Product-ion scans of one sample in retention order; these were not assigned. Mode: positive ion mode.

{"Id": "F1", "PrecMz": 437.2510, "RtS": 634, "Mz": [420.288, 420.084, 412.728, 409.342, 407.142, 407.125, 406.080, 403.137, 397.223, 392.100, 392.083, 377.321, 376.185, 376.159, 374.119, 371.206, 370.138, 364.386, 256.091, 243.096, 229.077, 215.009, 206.974, 193.096, 191.183, 177.110, 167.076, 160.072, 159.110, 149.132, 142.067, 139.084, 135.108, 109.089, 89.060, 85.108], "i": [62, 31, 27, 27, 25, 56, 26, 25, 53, 100, 25, 27, 29, 32, 25, 27, 54, 27, 51, 24, 29, 40, 24, 75, 31, 25, 29, 56, 24, 34, 28, 38, 27, 26, 29, 43]}

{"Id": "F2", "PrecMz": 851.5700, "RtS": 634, "Mz": [851.568, 835.532, 821.309, 819.696, 790.453, 788.361, 772.283, 761.301, 752.182, 747.856, 724.165, 668.227, 660.191, 638.071, 586.177, 582.120, 576.285, 574.219, 527.239, 500.154, 481.121, 474.103, 466.196, 466.141, 458.987, 375.216, 361.158, 309.190, 253.185, 241.206, 212.113, 166.116, 132.087, 130.068, 102.050, 85.924], "i": [100, 3, 2, 2, 2, 2, 2, 2, 3, 3, 2, 2, 2, 2, 2, 4, 2, 2, 2, 2, 3, 2, 2, 3, 2, 3, 2, 8, 2, 6, 3, 3, 2, 2, 2, 3]}

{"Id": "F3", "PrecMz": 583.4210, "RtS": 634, "Mz": [559.211, 553.305, 542.331, 539.427, 525.245, 513.323, 509.318, 500.240, 483.911, 469.295, 467.341, 464.206, 451.162, 428.992, 401.357, 390.183, 385.133, 375.181, 361.125, 271.027, 261.107, 255.049, 247.069, 221.146, 213.228, 200.065, 177.117, 167.105, 136.099, 133.094, 133.086, 117.092, 113.136, 89.061, 85.106, 71.086], "i": [9, 9, 16, 8, 12, 16, 10, 8, 8, 12, 11, 8, 9, 8, 7, 10, 7, 8, 8, 9, 10, 10, 11, 8, 9, 9, 26, 11, 8, 15, 100, 13, 9, 82, 14, 11]}

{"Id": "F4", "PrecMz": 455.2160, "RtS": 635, "Mz": [427.192, 424.213, 415.297, 415.229, 382.194, 377.076, 371.183, 359.293, 327.189, 326.977, 314.217, 309.096, 296.120, 289.147, 278.263, 263.098, 259.132, 246.153, 227.087, 224.073, 216.054, 215.115, 210.148, 210.096, 200.195, 198.098, 183.147, 183.117, 175.124, 151.112, 135.112, 133.087, 121.100, 110.057, 103.059, 93.067], "i": [29, 40, 100, 49, 50, 29, 81, 29, 41, 53, 35, 37, 35, 29, 46, 34, 49, 29, 44, 28, 31, 37, 32, 34, 28, 32, 28, 29, 43, 85, 41, 74, 28, 32, 29, 35]}

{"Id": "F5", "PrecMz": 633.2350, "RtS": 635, "Mz": [633.242, 600.368, 593.017, 591.270, 571.209, 570.259, 553.684, 545.196, 521.133, 498.279, 497.312, 487.262, 460.140, 427.222, 425.150, 413.153, 412.143, 411.130, 405.346, 395.226, 365.695, 343.176, 342.124, 315.120, 314.107, 284.093, 283.092, 275.210, 273.102, 256.159, 243.084, 220.138, 207.142, 197.052, 160.076, 141.015], "i": [35, 42, 26, 33, 26, 38, 35, 27, 27, 34, 32, 26, 34, 35, 27, 46, 61, 43, 26, 39, 27, 35, 31, 28, 27, 66, 100, 42, 26, 46, 27, 27, 27, 53, 42, 28]}

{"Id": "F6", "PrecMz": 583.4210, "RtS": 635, "Mz": [565.169, 559.711, 538.649, 533.175, 506.253, 503.401, 482.240, 474.207, 467.395, 447.671, 428.118, 385.194, 366.183, 361.152, 339.168, 338.236, 333.197, 284.889, 283.189, 281.105, 271.134, 258.120, 257.247, 247.205, 240.894, 236.162, 177.111, 133.084, 128.049, 117.099, 113.128, 89.059, 89.053, 87.050, 87.042, 70.971], "i": [13, 7, 11, 6, 6, 8, 19, 6, 8, 8, 6, 12, 8, 7, 9, 10, 7, 7, 8, 14, 7, 6, 25, 6, 14, 6, 71, 100, 8, 8, 7, 68, 12, 15, 9, 18]}

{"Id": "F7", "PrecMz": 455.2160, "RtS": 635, "Mz": [447.998, 446.672, 439.097, 437.215, 419.322, 415.223, 415.180, 411.292, 380.186, 379.013, 373.106, 365.207, 339.195, 326.974, 312.088, 303.096, 295.182, 292.230, 288.088, 278.099, 271.215, 270.052, 239.128, 235.116, 212.125, 203.105, 195.196, 177.167, 173.086, 165.027, 147.089, 145.021, 140.042, 139.080, 130.067, 85.035], "i": [32, 23, 30, 100, 29, 31, 23, 23, 25, 42, 23, 26, 35, 51, 23, 24, 38, 25, 34, 29, 31, 49, 31, 29, 26, 32, 29, 47, 25, 31, 34, 22, 32, 38, 26, 22]}

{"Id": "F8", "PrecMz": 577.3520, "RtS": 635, "Mz": [560.340, 541.293, 512.344], "i": [40, 56, 100]}

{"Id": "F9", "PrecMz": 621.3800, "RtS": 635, "Mz": [377.956, 175.155, 160.082], "i": [48, 70, 100]}

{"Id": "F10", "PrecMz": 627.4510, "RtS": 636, "Mz": [627.454, 613.363, 600.217, 599.365, 571.273, 546.157, 483.277, 471.224, 426.232, 405.165, 372.271, 372.155, 339.071, 301.081, 257.256, 257.242, 233.841, 223.163, 219.124, 210.092, 207.142, 193.146, 177.114, 177.104, 156.047, 154.026, 139.032, 134.095, 133.089, 133.082, 117.091, 113.132, 113.106, 90.063, 89.067, 89.060], "i": [19, 12, 8, 8, 9, 9, 19, 9, 10, 9, 9, 8, 9, 13, 9, 8, 16, 15, 11, 12, 7, 12, 11, 11, 10, 9, 10, 10, 100, 50, 9, 8, 14, 11, 32, 100]}

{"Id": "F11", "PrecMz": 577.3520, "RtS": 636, "Mz": [547.287, 534.332, 463.207, 406.306, 400.159, 265.175, 259.121, 248.997, 133.079], "i": [74, 64, 47, 46, 59, 100, 82, 61, 57]}

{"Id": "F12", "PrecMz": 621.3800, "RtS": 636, "Mz": [477.229, 418.223, 375.218, 316.185, 160.075], "i": [72, 100, 75, 72, 77]}

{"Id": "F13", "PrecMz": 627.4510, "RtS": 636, "Mz": [597.371, 566.182, 501.768, 498.087, 489.719, 486.154, 484.135, 481.193, 455.255, 436.165, 391.655, 368.192, 351.211, 315.163, 305.136, 304.132, 288.130, 285.100, 276.144, 265.167, 221.055, 216.068, 213.232, 213.215, 209.124, 191.141, 177.116, 177.110, 160.076, 133.086, 113.132, 111.119, 89.062, 89.058, 85.101, 70.061], "i": [9, 11, 20, 9, 28, 10, 11, 9, 15, 14, 13, 11, 18, 15, 11, 21, 13, 11, 25, 11, 14, 10, 9, 14, 17, 9, 40, 19, 19, 100, 13, 12, 63, 27, 16, 12]}

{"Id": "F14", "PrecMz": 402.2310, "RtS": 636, "Mz": [396.130, 387.130, 386.129, 373.121, 371.137, 367.403, 366.409, 345.241, 345.023, 337.122, 329.192, 321.174, 301.037, 296.062, 294.098, 285.102, 279.822, 276.177, 265.111, 255.237, 234.080, 230.943, 176.117, 175.998, 175.867, 160.083, 146.032, 96.929, 89.058], "i": [39, 61, 72, 33, 48, 100, 61, 33, 35, 39, 44, 52, 33, 57, 33, 39, 37, 85, 37, 33, 57, 57, 35, 33, 37, 80, 43, 41, 44]}

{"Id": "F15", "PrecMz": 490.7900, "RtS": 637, "Mz": [462.861, 461.227, 451.256, 450.330, 450.100, 446.152, 429.137, 428.098, 420.177, 409.169, 402.165, 381.848, 375.220, 366.261, 358.156, 350.202, 350.130, 312.172, 281.007, 278.068, 274.125, 267.095, 257.114, 237.070, 224.990, 205.125, 181.126, 133.086, 102.068, 95.086], "i": [44, 76, 89, 37, 43, 38, 49, 37, 41, 44, 100, 35, 37, 43, 76, 37, 41, 46, 56, 40, 37, 41, 64, 65, 35, 37, 37, 65, 38, 44]}

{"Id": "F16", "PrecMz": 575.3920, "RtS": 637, "Mz": [387.435], "i": [100]}

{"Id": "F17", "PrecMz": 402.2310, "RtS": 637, "Mz": [388.155, 387.142, 375.324, 372.227, 372.145, 372.115, 371.121, 366.410, 363.196, 362.205, 362.164, 361.153, 346.240, 343.132, 321.208, 294.151, 282.074, 269.043, 266.026, 265.094, 261.082, 258.086, 249.126, 247.116, 243.141, 211.071, 210.097, 207.101, 198.133, 194.909, 193.197, 162.035, 151.057, 137.131, 81.072, 71.051], "i": [68, 45, 34, 39, 69, 56, 39, 100, 32, 65, 60, 66, 37, 68, 92, 40, 53, 47, 45, 32, 32, 35, 32, 39, 31, 82, 40, 77, 34, 39, 31, 39, 32, 32, 32, 34]}

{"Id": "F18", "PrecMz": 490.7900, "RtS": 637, "Mz": [445.164, 445.112, 441.133, 433.286, 429.109, 415.150, 410.103, 405.092, 404.222, 398.143, 394.253, 380.226, 377.220, 372.177, 348.263, 344.122, 334.091, 323.218, 319.238, 309.309, 301.097, 293.212, 276.215, 274.091, 248.100, 237.148, 236.078, 225.108, 217.126, 208.077, 198.095, 189.049, 160.080, 143.083, 128.047], "i": [36, 59, 39, 36, 100, 33, 34, 36, 46, 34, 36, 57, 39, 37, 49, 41, 56, 46, 46, 36, 44, 41, 57, 37, 47, 97, 39, 89, 73, 40, 40, 50, 37, 47, 43]}

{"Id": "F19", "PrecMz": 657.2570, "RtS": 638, "Mz": [627.281, 564.214, 533.194, 515.189, 448.165, 401.161, 385.156, 384.156, 384.139, 372.153, 371.141, 321.118, 320.125, 320.110, 319.136, 289.132, 289.109, 289.097, 288.129, 288.120, 287.123, 275.114, 269.108, 260.094, 259.089, 257.111, 256.097, 243.089, 227.238, 177.112, 163.061, 162.065, 162.055, 160.083, 160.075, 133.090], "i": [15, 29, 32, 22, 15, 27, 41, 81, 49, 30, 26, 23, 75, 45, 18, 17, 25, 22, 26, 52, 32, 20, 22, 20, 33, 61, 21, 37, 17, 25, 18, 26, 100, 36, 69, 75]}

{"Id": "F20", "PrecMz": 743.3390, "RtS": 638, "Mz": [713.324, 712.336, 712.310, 711.329, 711.312, 708.840, 681.381, 669.822, 661.430, 636.398, 623.270, 610.017, 584.288, 583.281, 583.267, 582.262, 582.169, 581.265, 581.244, 580.245, 573.307, 559.165, 558.475, 464.192, 461.148, 444.171, 430.114, 429.126, 313.274, 305.254, 271.203, 222.125, 162.091, 160.081, 131.068, 130.066], "i": [4, 7, 11, 19, 10, 2, 3, 2, 2, 4, 2, 3, 4, 7, 12, 52, 3, 71, 45, 26, 3, 2, 3, 2, 3, 3, 4, 5, 3, 4, 2, 2, 3, 3, 5, 100]}

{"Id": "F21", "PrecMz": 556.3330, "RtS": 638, "Mz": [528.194, 518.187, 495.273, 495.198, 495.166, 490.170, 469.220, 466.167, 439.133, 431.757, 425.150, 424.153, 399.167, 395.071, 392.959, 367.249, 357.068, 354.266, 349.213, 348.109, 344.091, 333.154, 332.121, 319.155, 295.080, 279.191, 279.085, 276.205, 257.116, 223.170, 203.118, 182.062, 162.107, 133.090, 89.057, 89.048], "i": [39, 41, 48, 61, 67, 47, 52, 56, 52, 42, 41, 42, 47, 39, 50, 52, 48, 61, 42, 52, 44, 75, 41, 100, 77, 39, 37, 37, 59, 89, 81, 50, 56, 72, 39, 39]}

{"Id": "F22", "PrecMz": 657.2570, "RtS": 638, "Mz": [641.484, 627.322, 586.354, 534.211, 533.226, 533.202, 532.185, 515.182, 448.163, 386.174, 386.164, 384.169, 384.151, 372.138, 371.149, 324.334, 320.125, 320.111, 319.141, 289.091, 288.134, 288.120, 275.120, 269.111, 259.092, 257.113, 256.106, 256.093, 255.094, 221.142, 177.114, 163.059, 162.058, 160.077, 146.022, 133.088], "i": [18, 14, 14, 12, 11, 19, 13, 16, 20, 50, 21, 11, 71, 13, 14, 22, 28, 26, 25, 12, 20, 29, 22, 28, 13, 29, 27, 15, 12, 11, 26, 12, 78, 100, 13, 23]}

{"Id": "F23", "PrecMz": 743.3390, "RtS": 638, "Mz": [721.866, 713.350, 712.353, 712.329, 711.354, 711.314, 711.064, 707.155, 666.219, 612.271, 608.952, 603.747, 596.305, 584.227, 583.291, 583.272, 583.255, 582.263, 581.279, 581.251, 580.265, 580.240, 488.235, 485.295, 461.169, 461.143, 460.128, 459.179, 409.099, 325.916, 302.094, 300.091, 296.137, 160.090, 131.066, 130.064], "i": [5, 16, 4, 6, 7, 37, 10, 4, 7, 4, 4, 4, 4, 12, 10, 9, 6, 80, 18, 100, 7, 19, 7, 6, 7, 29, 6, 4, 4, 7, 8, 5, 4, 8, 10, 99]}

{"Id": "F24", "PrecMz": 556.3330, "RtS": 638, "Mz": [528.187, 526.292, 526.183, 524.336, 521.061, 520.326, 517.283, 506.302, 503.330, 487.334, 475.295, 446.181, 437.194, 412.770, 396.208, 373.169, 372.231, 364.131, 356.212, 325.166, 319.158, 310.183, 299.182, 281.182, 268.098, 243.098, 178.114, 175.129, 161.103, 145.054, 133.086, 131.077, 121.061, 120.075, 117.097, 117.089], "i": [46, 56, 35, 51, 38, 43, 60, 33, 41, 39, 35, 40, 44, 41, 41, 43, 33, 39, 53, 35, 46, 43, 41, 36, 39, 46, 53, 49, 31, 35, 83, 53, 35, 36, 100, 31]}

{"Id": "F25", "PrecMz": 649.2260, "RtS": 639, "Mz": [632.474, 629.674, 619.260, 607.390, 603.240, 589.216, 588.278, 587.210, 572.234, 558.201, 557.216, 556.198, 555.174, 490.175, 481.274, 448.390, 443.178, 440.145, 428.189, 425.139, 410.166, 409.147, 384.139, 339.133, 331.127, 330.101, 311.117, 301.099, 265.178, 261.222, 257.106, 239.126, 177.123, 161.083, 129.074, 123.081], "i": [25, 20, 20, 22, 14, 22, 22, 100, 14, 13, 13, 30, 13, 26, 42, 38, 16, 13, 25, 17, 21, 32, 18, 15, 13, 18, 36, 21, 15, 13, 31, 16, 25, 34, 21, 13]}

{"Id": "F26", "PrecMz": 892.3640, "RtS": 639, "Mz": [892.365, 876.423, 857.585, 852.377, 847.248, 831.384, 819.930, 819.129, 818.536, 808.306, 791.917, 776.372, 776.270, 763.782, 763.323, 730.314, 711.304, 691.283, 672.453, 635.343, 605.658, 575.319, 556.169, 555.229, 543.351, 541.324, 522.225, 500.891, 475.196, 375.162, 255.090, 240.246, 206.923, 103.019], "i": [100, 5, 12, 10, 10, 7, 8, 5, 5, 5, 4, 4, 5, 5, 5, 4, 4, 4, 4, 5, 5, 6, 4, 6, 6, 6, 7, 8, 5, 4, 4, 7, 7, 14]}

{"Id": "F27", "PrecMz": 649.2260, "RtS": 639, "Mz": [626.707, 618.327, 613.229, 588.253, 588.224, 588.193, 587.222, 587.196, 587.166, 557.190, 556.191, 556.170, 522.134, 507.993, 505.208, 453.802, 440.212, 440.138, 438.171, 426.136, 394.129, 349.149, 343.089, 334.165, 331.103, 330.109, 330.098, 300.083, 299.073, 272.118, 266.996, 262.221, 202.128, 184.070, 160.072, 145.065], "i": [25, 20, 20, 31, 100, 38, 94, 43, 51, 27, 55, 49, 21, 21, 19, 21, 19, 22, 34, 38, 25, 23, 28, 24, 26, 29, 96, 38, 26, 19, 22, 19, 19, 46, 54, 22]}

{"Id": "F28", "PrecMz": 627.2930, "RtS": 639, "Mz": [610.115, 598.246, 597.271, 597.199, 571.285, 569.276, 567.208, 544.275, 543.321, 543.217, 536.227, 511.324, 502.027, 499.181, 489.452, 450.229, 448.168, 420.195, 418.240, 415.109, 410.098, 403.176, 388.903, 364.148, 336.118, 325.214, 324.054, 316.131, 311.174, 301.087, 292.117, 286.109, 280.136, 278.109, 258.118, 233.104], "i": [35, 51, 30, 100, 48, 46, 38, 33, 39, 31, 30, 33, 62, 44, 40, 58, 35, 35, 48, 33, 33, 45, 31, 33, 36, 29, 30, 29, 35, 33, 30, 36, 31, 32, 30, 30]}

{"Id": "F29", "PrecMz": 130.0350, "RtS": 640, "Mz": [128.052, 128.046, 127.050, 124.971, 124.963, 104.062, 103.062, 103.055, 103.044, 102.043, 101.041, 101.035, 98.971, 98.961, 97.955, 85.967, 84.044, 81.941, 77.044, 77.036, 69.996], "i": [68, 20, 11, 10, 45, 14, 20, 67, 13, 44, 37, 29, 71, 35, 24, 14, 13, 19, 75, 100, 14]}

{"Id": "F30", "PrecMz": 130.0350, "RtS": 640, "Mz": [128.053, 113.101, 104.054, 103.060, 103.051, 102.052, 102.046, 101.041, 98.963, 97.956, 97.904, 97.072, 83.938, 79.050, 78.041, 77.039, 69.995], "i": [15, 9, 8, 51, 48, 10, 13, 37, 23, 40, 18, 7, 7, 7, 26, 100, 20]}

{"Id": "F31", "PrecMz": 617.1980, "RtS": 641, "Mz": [587.205, 586.199, 585.202, 556.187, 556.170, 555.179, 537.187, 501.048, 478.116, 461.303, 457.144, 456.128, 444.136, 426.158, 426.122, 410.107, 408.163, 396.179, 393.133, 388.190, 344.110, 343.106, 331.115, 331.098, 330.101, 312.089, 300.093, 299.080, 279.083, 272.096, 271.092, 269.118, 258.111, 256.092, 228.077, 160.073], "i": [18, 19, 4, 29, 15, 100, 3, 4, 5, 8, 4, 5, 9, 4, 13, 4, 4, 4, 6, 5, 5, 13, 5, 13, 62, 3, 12, 9, 5, 6, 4, 4, 4, 4, 7, 4]}

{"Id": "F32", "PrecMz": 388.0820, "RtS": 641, "Mz": [386.167, 374.110, 374.086, 373.106, 373.089, 372.092, 372.075, 365.443, 357.365, 348.224, 347.150, 344.117, 339.120, 329.293, 311.124, 304.904, 295.079, 291.138, 287.858, 276.203, 274.963, 253.028, 252.065, 231.107, 221.992, 163.147, 157.080, 143.119, 134.073, 125.095, 123.119, 120.968, 116.077, 115.091, 110.065, 69.073], "i": [9, 14, 100, 24, 84, 9, 52, 6, 7, 7, 6, 6, 7, 7, 8, 6, 7, 8, 17, 6, 6, 7, 10, 6, 11, 7, 5, 7, 9, 7, 9, 6, 6, 6, 6, 5]}

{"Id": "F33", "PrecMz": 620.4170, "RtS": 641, "Mz": [604.303, 591.270, 589.214, 584.355, 581.031, 578.224, 559.318, 559.248, 523.405, 512.253, 509.341, 495.247, 479.205, 467.246, 444.191, 440.145, 433.269, 408.137, 397.145, 392.297, 381.127, 332.109, 319.133, 289.106, 277.068, 273.135, 263.123, 257.114, 227.974, 217.086, 195.128, 171.142, 160.085, 160.073, 90.065, 89.063], "i": [39, 100, 39, 58, 41, 41, 53, 53, 37, 45, 61, 37, 39, 59, 37, 48, 94, 42, 44, 37, 42, 39, 42, 47, 37, 44, 53, 56, 78, 42, 66, 45, 47, 77, 42, 37]}

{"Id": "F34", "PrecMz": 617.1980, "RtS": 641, "Mz": [587.209, 586.196, 571.183, 556.200, 556.177, 555.182, 555.144, 528.185, 527.188, 525.294, 481.910, 470.155, 456.140, 445.125, 438.126, 437.243, 427.199, 427.134, 426.128, 426.108, 425.114, 394.141, 394.122, 345.080, 343.106, 331.101, 330.099, 323.131, 310.074, 309.061, 299.080, 280.096, 273.136, 256.108, 228.063, 142.027], "i": [12, 19, 3, 21, 9, 100, 7, 5, 3, 3, 5, 5, 11, 4, 3, 3, 3, 8, 17, 6, 5, 6, 3, 3, 9, 20, 56, 3, 5, 3, 10, 3, 3, 8, 3, 3]}

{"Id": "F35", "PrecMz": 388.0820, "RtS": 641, "Mz": [374.103, 374.078, 373.094, 373.075, 372.073, 371.222, 370.343, 370.225, 361.278, 360.239, 347.254, 343.253, 314.213, 294.083, 292.118, 280.043, 274.241, 271.090, 258.091, 238.117, 235.126, 231.234, 226.166, 224.029, 220.114, 214.079, 173.087, 168.093, 162.039, 161.141, 153.043, 121.073, 120.080, 113.096, 109.105, 92.065], "i": [15, 14, 35, 63, 60, 15, 12, 12, 15, 19, 28, 15, 24, 13, 17, 14, 13, 18, 15, 13, 12, 13, 18, 12, 12, 14, 26, 17, 21, 16, 16, 100, 12, 13, 14, 14]}

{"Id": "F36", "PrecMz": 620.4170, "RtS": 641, "Mz": [589.265, 580.251, 571.156, 567.795, 561.279, 559.226, 558.202, 548.849, 533.237, 528.160, 510.195, 509.184, 506.274, 506.182, 501.205, 493.384, 480.307, 465.029, 461.175, 443.239, 435.271, 430.267, 415.175, 401.166, 368.001, 346.219, 319.112, 316.170, 309.127, 305.113, 274.111, 160.085, 144.080, 132.084, 115.078], "i": [53, 60, 31, 80, 48, 48, 41, 29, 44, 29, 44, 43, 32, 31, 36, 100, 35, 29, 40, 32, 33, 31, 76, 32, 29, 35, 29, 60, 29, 35, 40, 99, 52, 32, 35]}

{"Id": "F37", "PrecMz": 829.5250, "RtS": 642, "Mz": [829.529, 827.454, 799.288, 782.944, 775.793, 775.706, 767.323, 755.381, 745.305, 731.278, 691.280, 684.314, 670.292, 670.258, 669.233, 663.375, 654.951, 639.213, 613.242, 608.175, 601.310, 589.202, 569.225, 521.224, 519.179, 511.188, 505.154, 429.133, 389.092, 378.122, 330.181, 307.117, 299.097, 247.069, 160.078, 133.095], "i": [100, 2, 3, 2, 2, 2, 2, 2, 2, 2, 2, 2, 2, 9, 2, 3, 5, 5, 2, 2, 2, 2, 6, 2, 2, 3, 3, 2, 3, 2, 4, 2, 2, 2, 3, 3]}

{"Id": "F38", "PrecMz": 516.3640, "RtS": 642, "Mz": [511.369, 499.331, 485.282, 445.282, 429.285, 409.181, 393.132, 371.159, 359.213, 359.196, 357.173, 356.162, 312.137, 276.130, 247.253, 245.086, 241.115, 235.173, 234.100, 215.189, 211.171, 209.125, 188.106, 177.121, 165.097, 163.107, 163.074, 160.083, 147.081, 133.085, 130.070, 123.043, 107.046, 93.073, 89.064, 87.052], "i": [20, 28, 16, 20, 18, 21, 21, 45, 60, 30, 40, 100, 35, 46, 46, 16, 27, 79, 38, 18, 16, 21, 28, 40, 43, 16, 18, 38, 17, 57, 21, 18, 26, 21, 26, 17]}

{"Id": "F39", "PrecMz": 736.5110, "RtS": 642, "Mz": [736.519, 727.852, 719.502, 719.473, 678.345, 649.418, 642.044, 633.451, 621.242, 601.285, 576.794, 551.201, 504.212, 446.770, 441.277, 425.158, 412.256, 384.251, 360.222, 357.097, 351.287, 305.251, 279.201, 275.095, 265.173, 261.158, 255.161, 225.078, 221.144, 217.165, 217.153, 177.121, 160.074, 133.088, 127.068, 89.059], "i": [100, 16, 82, 42, 18, 72, 16, 17, 20, 30, 17, 20, 19, 17, 32, 21, 23, 37, 17, 18, 18, 88, 42, 20, 17, 24, 16, 16, 23, 23, 30, 19, 37, 65, 16, 26]}

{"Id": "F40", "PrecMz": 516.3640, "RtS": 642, "Mz": [516.358, 485.243, 470.290, 468.250, 443.345, 434.055, 427.345, 388.231, 375.041, 368.172, 360.214, 359.218, 357.168, 356.426, 356.171, 354.142, 276.132, 275.124, 271.116, 271.103, 261.230, 245.106, 235.169, 222.083, 191.161, 178.015, 165.098, 163.114, 160.073, 147.115, 133.086, 132.053, 121.066, 117.074, 112.082, 89.065], "i": [25, 40, 24, 19, 23, 18, 18, 25, 26, 20, 19, 22, 25, 23, 100, 22, 20, 38, 17, 28, 47, 18, 26, 17, 21, 17, 17, 16, 22, 17, 17, 21, 33, 21, 20, 53]}

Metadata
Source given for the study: cover crops
Preparation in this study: Root exudates analyzed by UPLC coupled to Xevo G2-XS Q-TOF mass spectrometer in fast DDA mode.
Material: root exudate
Data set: CoverCrop RootExudates LCMS/MS DDA
